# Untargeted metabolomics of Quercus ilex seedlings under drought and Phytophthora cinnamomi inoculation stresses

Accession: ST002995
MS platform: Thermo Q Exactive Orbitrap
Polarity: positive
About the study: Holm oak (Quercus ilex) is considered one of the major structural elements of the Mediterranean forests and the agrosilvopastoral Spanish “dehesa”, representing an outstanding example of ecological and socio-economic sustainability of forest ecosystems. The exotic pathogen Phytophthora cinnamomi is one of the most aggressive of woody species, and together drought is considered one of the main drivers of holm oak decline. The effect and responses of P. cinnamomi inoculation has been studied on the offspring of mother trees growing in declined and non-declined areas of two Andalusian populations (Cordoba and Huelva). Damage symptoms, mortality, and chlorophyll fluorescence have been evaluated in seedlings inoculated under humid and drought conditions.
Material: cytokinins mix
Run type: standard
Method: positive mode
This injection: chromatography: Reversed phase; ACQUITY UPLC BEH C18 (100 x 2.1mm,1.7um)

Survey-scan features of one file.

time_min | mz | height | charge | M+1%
7.78 | 116.9901 | 4.7e5 | - | -
7.78 | 177.9575 | 2.3e5 | - | -
7.78 | 261.1460 | 1.6e5 | - | -
7.78 | 237.0743 | 1.3e5 | - | -
7.78 | 221.1522 | 1.2e5 | - | -
7.78 | 199.0937 | 1.2e5 | - | -
7.78 | 227.9745 | 1.1e5 | - | -
7.78 | 216.9794 | 1.0e5 | - | -
7.79 | 195.1353 | 2.2e5 | - | -
7.79 | 154.0473 | 1.3e5 | - | -
7.79 | 136.1121 | 1.2e5 | - | -
7.79 | 152.9691 | 1.1e5 | - | -
7.79 | 119.0854 | 9.8e4 | - | -
7.80 | 209.1533 | 1.6e5 | - | -
7.80 | 133.9659 | 1.1e5 | - | -
7.80 | 94.0651 | 1.1e5 | - | -
7.80 | 223.9631 | 1.0e5 | - | -
7.80 | 130.9832 | 1.0e5 | - | -
7.80 | 87.9603 | 9.7e4 | - | -
7.82 | 277.1409 | 3.8e5 | - | -
7.82 | 295.1514 | 2.2e5 | - | -
7.82 | 109.0645 | 1.9e5 | - | -
7.82 | 143.0383 | 1.3e5 | - | -
7.82 | 183.0268 | 1.2e5 | - | -
7.83 | 329.0782 | 1.1e6 | 1 | 19
7.83 | 172.1694 | 9.2e5 | - | -
7.83 | 307.0963 | 7.7e5 | - | -
7.83 | 278.0278 | 3.6e5 | - | -
7.83 | 171.9918 | 2.4e5 | - | -
7.83 | 179.1068 | 2.2e5 | - | -
7.83 | 256.0458 | 2.1e5 | - | -
7.83 | 195.0997 | 1.8e5 | - | -
7.83 | 149.0342 | 1.3e5 | - | -
7.83 | 148.0392 | 1.1e5 | - | -
7.85 | 427.1725 | 3.2e5 | - | -
7.85 | 211.1693 | 1.2e5 | - | -
7.85 | 214.9173 | 1.2e5 | - | -
7.86 | 127.0345 | 2.3e5 | - | -
7.86 | 127.1116 | 1.2e5 | - | -
7.86 | 155.1429 | 1.0e5 | - | -
7.87 | 197.1172 | 1.3e5 | - | -
7.87 | 120.0196 | 1.2e5 | - | -
7.87 | 163.1247 | 1.1e5 | - | -
7.89 | 266.1725 | 1.1e6 | - | -
7.89 | 244.1906 | 9.7e5 | - | -
7.89 | 226.1799 | 6.4e5 | - | -
7.89 | 130.9650 | 6.2e5 | - | -
7.89 | 191.0237 | 5.6e5 | - | -
7.89 | 235.1665 | 3.6e5 | - | -
7.89 | 267.1563 | 2.2e5 | - | -
7.89 | 190.9791 | 1.6e5 | - | -
7.89 | 201.0368 | 1.3e5 | - | -
7.89 | 239.0887 | 1.2e5 | - | -
7.90 | 116.9816 | 5.1e5 | - | -
7.90 | 149.8763 | 3.4e5 | - | -
7.90 | 235.1311 | 1.1e5 | - | -
7.90 | 223.0936 | 1.0e5 | - | -
7.91 | 186.9808 | 1.2e6 | - | -
7.91 | 149.0184 | 4.5e5 | - | -
7.91 | 228.9783 | 1.4e5 | - | -
7.91 | 197.0419 | 1.3e5 | - | -
7.91 | 133.0397 | 1.1e5 | - | -
7.93 | 153.9483 | 3.9e5 | - | -
7.93 | 140.9616 | 3.2e5 | - | -
7.93 | 219.1380 | 2.1e5 | - | -
7.93 | 209.1530 | 1.5e5 | - | -
7.93 | 165.0912 | 1.4e5 | - | -
7.93 | 265.9395 | 1.2e5 | - | -
7.93 | 145.0860 | 1.1e5 | - | -
7.93 | 74.0680 | 1.0e5 | - | -
7.94 | 130.9650 | 6.1e5 | - | -
7.94 | 262.0330 | 3.4e5 | - | -
7.94 | 353.1359 | 2.4e5 | - | -
7.94 | 305.1722 | 2.3e5 | - | -
7.94 | 109.0642 | 1.9e5 | - | -
7.94 | 447.2926 | 1.3e5 | - | -
7.94 | 135.0803 | 1.2e5 | - | -
7.94 | 130.0862 | 1.2e5 | - | -
7.94 | 229.1798 | 1.2e5 | - | -
7.95 | 165.1273 | 1.4e6 | - | -
7.95 | 298.1779 | 5.7e5 | - | -
7.95 | 266.1516 | 5.3e5 | - | -
7.95 | 187.1092 | 4.8e5 | - | -
7.95 | 243.1954 | 2.0e5 | - | -
7.97 | 247.1303 | 4.1e5 | - | -
7.97 | 211.1692 | 2.0e5 | - | -
7.97 | 214.9882 | 1.5e5 | - | -
7.97 | 131.9909 | 1.1e5 | - | -
7.98 | 185.1535 | 1.9e5 | - | -
7.98 | 183.0623 | 1.1e5 | - | -
7.99 | 216.9110 | 1.4e5 | - | -
7.99 | 119.0854 | 1.4e5 | - | -
7.99 | 133.0292 | 1.3e5 | - | -
7.99 | 232.9173 | 1.1e5 | - | -
8.01 | 280.1882 | 7.4e5 | - | -
8.01 | 241.1408 | 5.0e5 | - | -
8.01 | 248.1045 | 2.4e5 | - | -
8.01 | 124.9723 | 1.3e5 | - | -
8.01 | 136.0732 | 1.2e5 | - | -
8.01 | 148.0021 | 1.2e5 | - | -
